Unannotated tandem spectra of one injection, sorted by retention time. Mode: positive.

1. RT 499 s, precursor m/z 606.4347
m/e	Abundance
189.126	34
216.929	23
217.121	29
235.132	46
258.150	47
276.163	61
277.154	23
278.170	28
322.163	26
364.255	29
382.177	26
494.302	56
537.395	100
606.430	89

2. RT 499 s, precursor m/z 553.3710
m/e	Abundance
111.115	16
173.918	15
298.345	16
313.180	24
314.192	21
317.201	14
358.067	17
371.159	16
437.890	13
480.268	18
485.385	15
550.625	42
551.411	100
551.630	19

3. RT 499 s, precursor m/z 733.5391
m/e	Abundance
137.055	6
184.978	6
227.121	6
243.935	6
253.077	7
357.254	5
362.938	6
434.270	6
558.569	6
619.396	6
662.574	6
717.620	6
731.549	6
733.542	100

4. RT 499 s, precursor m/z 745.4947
m/e	Abundance
223.095	4
333.075	5
379.221	4
487.177	6
575.352	6
625.459	4
653.323	10
685.467	5
686.479	5
687.493	7
693.348	20
709.378	100
710.386	6
745.496	9

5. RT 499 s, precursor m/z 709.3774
m/e	Abundance
128.960	31
184.884	46
206.147	35
371.186	36
435.191	34
449.271	39
537.396	34
549.358	34
647.431	38
706.144	32
706.985	43
707.165	100
707.486	48
709.382	34

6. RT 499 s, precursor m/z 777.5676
m/e	Abundance
181.940	16
208.097	13
213.100	21
217.087	15
226.954	17
251.133	15
265.962	21
301.900	14
467.112	15
504.955	15
541.114	15
657.446	14
775.518	27
777.565	100

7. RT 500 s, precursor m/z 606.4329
m/e	Abundance
122.090	42
188.107	55
190.124	71
234.144	46
235.132	51
258.149	59
259.155	42
322.167	100
336.177	67
364.253	46
383.183	56
434.286	56
435.284	44
537.394	87

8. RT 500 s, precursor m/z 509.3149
m/e	Abundance
122.097	7
123.100	8
133.038	8
182.889	9
191.070	7
259.032	8
277.815	7
327.226	7
344.806	12
371.156	10
476.306	11
506.339	15
507.344	11
509.312	100

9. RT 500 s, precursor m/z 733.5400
m/e	Abundance
167.995	10
179.063	10
181.052	9
197.979	9
226.965	11
255.944	15
293.183	10
319.122	12
323.163	12
349.173	10
399.244	10
526.363	12
683.776	9
733.534	100

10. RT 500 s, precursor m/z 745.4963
m/e	Abundance
187.075	5
249.163	6
251.090	13
269.100	7
413.270	6
653.322	5
663.488	6
685.482	17
686.466	5
686.496	6
687.475	4
693.344	20
709.379	100
745.492	13

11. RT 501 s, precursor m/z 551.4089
m/e	Abundance
109.097	22
132.080	20
299.351	26
315.353	19
320.303	20
332.162	22
404.887	19
415.789	24
458.467	18
509.311	100
510.319	41
511.316	29
547.848	24
551.415	33

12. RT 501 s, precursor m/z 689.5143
m/e	Abundance
122.097	4
149.060	5
256.138	4
328.996	5
366.217	4
514.012	4
537.395	8
551.420	5
652.402	5
653.317	5
661.484	5
686.906	5
687.474	5
689.513	100

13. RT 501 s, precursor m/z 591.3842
m/e	Abundance
165.050	7
193.047	8
211.060	24
267.120	7
285.121	7
405.186	8
419.237	7
479.262	23
480.269	9
531.354	7
533.391	7
589.403	9
589.439	10
591.388	100

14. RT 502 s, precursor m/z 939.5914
m/e	Abundance
219.171	4
220.184	2
301.179	2
537.413	1
631.389	1
632.425	1
639.433	3
661.398	3
662.403	2
804.730	1
921.867	1
923.298	1
938.051	1
939.594	100

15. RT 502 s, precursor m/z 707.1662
m/e	Abundance
227.033	10
228.200	9
285.018	9
338.234	10
356.078	8
357.064	17
372.261	8
569.384	9
591.395	11
703.487	16
703.531	20
704.519	15
705.468	15
707.170	100

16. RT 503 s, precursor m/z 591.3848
m/e	Abundance
153.054	8
165.055	9
167.069	11
193.047	10
211.065	12
213.074	15
369.151	10
423.197	10
479.263	33
480.273	13
481.278	13
535.323	10
589.412	13
591.386	100

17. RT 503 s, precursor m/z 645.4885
m/e	Abundance
147.130	7
171.108	6
240.957	6
346.199	8
355.969	6
373.148	6
491.262	6
537.384	7
567.800	7
575.385	7
613.838	9
632.710	7
643.456	11
645.491	100

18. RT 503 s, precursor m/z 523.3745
m/e	Abundance
128.169	14
134.059	12
140.066	16
151.036	14
167.148	12
172.112	12
212.967	15
252.157	15
265.846	13
385.241	13
397.867	17
409.291	16
448.416	13
523.378	100

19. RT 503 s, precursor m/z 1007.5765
m/e	Abundance
132.992	6
217.085	7
226.957	6
321.103	6
661.418	6
663.417	6
874.564	7
939.594	100
939.714	7
939.798	7
940.591	58
941.603	25
1005.202	6
1005.291	7

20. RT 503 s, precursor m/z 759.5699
m/e	Abundance
107.050	13
276.157	17
320.146	18
423.196	15
436.278	19
535.334	12
647.445	15
648.468	17
756.533	27
757.034	30
757.452	13
757.516	21
757.604	13
759.574	100

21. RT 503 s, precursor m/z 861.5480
m/e	Abundance
163.112	94
286.179	52
296.168	53
314.172	59
332.181	64
378.199	53
415.177	100
471.243	57
472.241	59
527.296	53
528.309	62
800.537	73
859.547	81
861.551	76

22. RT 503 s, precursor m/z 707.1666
m/e	Abundance
135.159	35
171.058	36
206.971	33
227.122	36
268.985	34
349.116	37
537.317	38
591.373	46
620.915	35
675.441	40
703.510	100
704.386	35
704.525	79
705.516	56

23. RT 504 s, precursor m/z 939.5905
m/e	Abundance
219.177	12
220.179	3
301.179	3
337.867	2
346.214	2
427.217	2
528.309	2
529.307	2
583.385	3
631.400	3
661.398	4
730.843	2
937.651	2
939.597	100

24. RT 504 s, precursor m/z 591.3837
m/e	Abundance
149.063	23
153.052	19
167.069	26
193.048	19
195.065	21
211.061	26
213.075	40
367.139	20
407.218	19
479.265	57
481.280	28
482.279	26
589.427	36
591.391	100

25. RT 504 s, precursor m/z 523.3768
m/e	Abundance
107.056	11
158.927	8
161.052	9
184.894	11
198.106	11
236.163	16
337.174	9
350.654	9
353.919	11
371.073	9
455.322	9
487.371	10
507.268	8
523.377	100

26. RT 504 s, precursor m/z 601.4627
m/e	Abundance
107.966	7
171.072	7
240.967	13
242.901	6
280.167	7
317.178	8
322.148	6
363.323	7
381.874	6
429.235	7
493.281	6
598.394	13
599.408	16
601.468	100

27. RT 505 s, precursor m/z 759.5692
m/e	Abundance
251.917	13
253.078	15
395.838	13
475.298	13
535.313	15
535.325	34
537.409	16
647.444	16
648.451	16
689.492	25
756.526	15
757.408	17
757.540	19
759.578	100

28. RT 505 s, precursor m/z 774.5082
m/e	Abundance
260.170	45
277.111	49
288.160	56
295.117	40
306.168	80
307.183	38
310.160	48
316.155	45
328.157	43
334.166	65
335.168	51
584.387	42
714.496	64
774.512	100

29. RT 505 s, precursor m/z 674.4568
m/e	Abundance
157.103	35
177.101	35
193.088	38
294.135	69
335.220	56
338.344	61
391.283	100
421.249	52
477.317	35
537.392	43
671.454	52
672.489	57
672.528	53
674.466	94

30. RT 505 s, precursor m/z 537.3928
m/e	Abundance
129.987	16
144.961	9
158.966	10
213.138	9
216.115	10
229.100	9
294.784	9
332.156	10
369.153	11
383.239	10
403.756	9
410.850	9
438.237	9
537.395	100

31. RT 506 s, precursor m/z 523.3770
m/e	Abundance
117.065	15
183.094	15
270.320	14
279.198	13
283.270	11
298.349	11
301.883	12
327.097	14
346.813	13
362.973	13
383.278	12
472.195	11
521.320	11
523.376	100

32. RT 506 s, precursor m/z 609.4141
m/e	Abundance
201.092	7
276.159	18
284.262	9
304.156	15
322.164	49
323.167	12
324.187	7
388.291	7
416.290	7
434.298	7
435.293	8
566.326	7
607.433	10
609.418	100

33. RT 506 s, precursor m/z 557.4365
m/e	Abundance
155.066	9
245.195	9
283.273	9
290.104	9
326.216	9
352.938	9
362.332	9
500.788	11
530.593	8
551.186	9
552.762	10
554.437	9
554.877	11
557.437	100

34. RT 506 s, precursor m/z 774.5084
m/e	Abundance
250.116	14
260.166	17
270.147	16
277.104	13
295.121	29
306.167	14
317.156	10
332.155	11
334.166	13
602.359	16
712.473	12
714.495	17
772.495	32
774.517	100

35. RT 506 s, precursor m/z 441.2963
m/e	Abundance
147.991	45
184.892	39
209.084	30
236.990	40
315.164	49
327.227	31
327.821	30
371.154	53
372.182	48
395.777	42
413.225	27
438.247	47
439.158	35
441.293	100

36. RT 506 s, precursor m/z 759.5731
m/e	Abundance
158.967	13
251.094	10
463.156	10
517.306	11
535.318	19
600.947	10
602.851	10
647.450	23
756.528	23
757.036	27
757.427	11
757.519	18
757.550	14
759.578	100

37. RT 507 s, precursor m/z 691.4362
m/e	Abundance
177.088	21
205.085	76
206.087	13
233.082	25
251.091	100
252.096	19
269.100	17
325.163	17
519.288	19
631.419	21
632.417	15
688.474	21
689.521	14
691.437	90

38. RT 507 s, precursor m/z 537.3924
m/e	Abundance
151.971	8
173.094	7
184.888	7
191.879	7
225.878	7
246.984	10
252.880	8
282.262	8
335.136	7
409.820	7
427.811	8
512.010	7
535.811	9
537.396	100

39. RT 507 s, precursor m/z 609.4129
m/e	Abundance
175.111	13
217.124	8
235.129	7
276.156	16
283.260	12
304.150	17
322.165	46
323.167	20
369.208	9
388.288	11
389.286	7
441.222	7
442.231	9
609.413	100

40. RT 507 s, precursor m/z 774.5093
m/e	Abundance
242.148	24
249.114	17
270.145	20
277.102	15
288.162	31
334.168	21
409.249	15
542.341	17
600.348	16
654.459	17
712.451	28
714.487	28
772.490	22
774.512	100

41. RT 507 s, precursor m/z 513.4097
m/e	Abundance
122.077	5
158.962	9
189.036	5
203.955	5
242.078	5
316.787	5
378.859	6
420.743	5
420.849	6
433.200	5
437.149	6
511.351	6
511.380	8
513.412	100

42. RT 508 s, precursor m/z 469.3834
m/e	Abundance
100.972	5
116.053	12
118.047	5
172.113	14
178.164	5
212.101	4
218.191	4
268.030	4
287.023	4
307.915	4
318.738	4
330.072	4
367.075	4
469.386	100

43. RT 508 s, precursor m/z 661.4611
m/e	Abundance
184.882	24
189.047	15
207.066	15
225.076	33
282.081	15
331.202	19
363.063	15
549.331	35
550.346	32
593.412	22
602.434	19
659.451	27
659.606	26
661.460	100

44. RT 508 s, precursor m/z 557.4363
m/e	Abundance
200.949	17
203.035	20
338.383	17
352.798	23
479.334	18
499.251	17
504.307	20
529.913	20
554.362	17
554.593	18
555.372	18
555.410	23
555.510	16
557.438	100

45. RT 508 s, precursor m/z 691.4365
m/e	Abundance
159.081	13
187.074	31
205.084	66
223.095	24
233.081	30
251.091	100
252.094	19
269.101	23
519.294	22
631.417	24
653.318	15
688.473	12
689.492	14
691.437	82

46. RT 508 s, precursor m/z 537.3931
m/e	Abundance
116.066	11
138.122	10
222.113	12
226.935	11
237.112	11
243.123	10
283.282	11
288.150	16
313.169	11
340.055	14
368.128	11
495.290	17
523.490	11
537.393	100

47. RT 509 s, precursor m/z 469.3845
m/e	Abundance
116.053	12
117.056	6
122.095	5
172.115	26
190.053	5
207.159	5
208.074	6
265.949	6
277.769	4
303.201	5
313.705	5
408.475	7
466.535	5
469.387	100

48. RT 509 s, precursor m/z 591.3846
m/e	Abundance
123.044	14
193.047	22
211.057	14
263.132	15
267.127	15
335.220	32
392.252	13
419.244	15
479.263	42
480.258	18
531.359	20
532.347	18
589.417	27
591.385	100

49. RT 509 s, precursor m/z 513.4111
m/e	Abundance
107.963	18
109.097	18
122.101	24
151.978	16
158.966	17
172.121	19
226.952	16
250.975	16
273.773	16
459.832	17
466.183	15
510.846	15
511.866	15
513.409	100

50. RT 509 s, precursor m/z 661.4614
m/e	Abundance
165.130	13
179.070	16
184.894	18
189.054	16
207.064	28
225.077	31
320.873	13
377.187	15
387.229	15
549.340	28
601.432	24
602.438	20
658.501	17
661.459	100

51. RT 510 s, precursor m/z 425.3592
m/e	Abundance
125.940	7
170.935	4
172.895	5
182.994	6
184.886	6
215.097	5
267.805	5
271.118	5
311.304	5
339.076	5
356.407	5
408.142	4
408.182	5
425.359	100

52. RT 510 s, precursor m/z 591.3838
m/e	Abundance
165.053	30
211.060	56
226.959	29
333.063	27
335.231	23
419.229	40
420.270	22
479.259	80
531.369	35
532.359	25
532.398	30
533.375	25
589.438	28
591.383	100

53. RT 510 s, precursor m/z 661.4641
m/e	Abundance
161.054	25
162.063	12
179.069	17
207.063	13
225.074	30
377.197	11
437.210	11
489.326	12
495.277	13
549.348	24
601.435	13
658.510	14
659.481	12
661.461	100

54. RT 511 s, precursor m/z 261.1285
m/e	Abundance
128.044	52
167.080	68
173.068	55
187.126	54
222.089	46
222.110	23
232.113	58
233.099	22
244.877	62
245.126	100
246.111	58
247.124	74
249.137	40
259.134	43

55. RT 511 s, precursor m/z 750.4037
m/e	Abundance
315.061	6
333.066	5
522.237	6
653.330	10
693.347	28
694.356	9
694.408	6
695.348	11
696.354	8
709.382	100
710.381	45
711.379	66
712.380	25
713.391	6

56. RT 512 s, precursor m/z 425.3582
m/e	Abundance
130.059	33
157.845	21
160.093	22
164.015	23
172.925	27
174.986	27
185.093	29
255.105	36
309.287	27
357.150	26
376.332	24
390.411	22
423.337	23
425.361	100

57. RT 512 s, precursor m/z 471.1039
m/e	Abundance
116.053	100
123.080	13
123.098	15
128.015	13
128.141	13
129.987	14
172.116	65
174.104	22
184.887	21
286.027	12
288.034	12
360.278	14
469.333	12
469.389	37

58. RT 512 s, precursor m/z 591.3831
m/e	Abundance
128.952	38
137.058	69
155.064	40
192.117	40
211.058	76
252.874	46
330.190	41
479.265	76
531.367	100
532.384	79
533.371	59
561.784	37
589.425	92
591.391	74

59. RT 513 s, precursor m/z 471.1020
m/e	Abundance
115.901	17
116.054	49
117.051	17
128.950	16
172.118	100
197.982	18
225.885	16
273.185	17
279.904	17
286.021	17
288.044	18
311.296	23
468.307	17
469.389	64

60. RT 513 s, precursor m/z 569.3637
m/e	Abundance
97.101	34
100.029	31
129.987	32
158.963	63
226.020	39
226.955	100
227.096	38
250.170	35
311.297	33
312.337	53
344.221	32
395.213	41
567.414	37
569.367	47

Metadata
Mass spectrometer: maXis
Preparation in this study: Compounds diluted from 10 mM DMSO stock to 10 µM in methanol; Kinetex C18 column, 7 min water-acetonitrile gradient with 0.1% formic acid; maXis qTOF, positive ESI, data-dependent MS/MS.
Material: natural product library compound MLS001140934
Run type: standard
Method: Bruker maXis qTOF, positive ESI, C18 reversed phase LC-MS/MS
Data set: NIH Natural Products Library
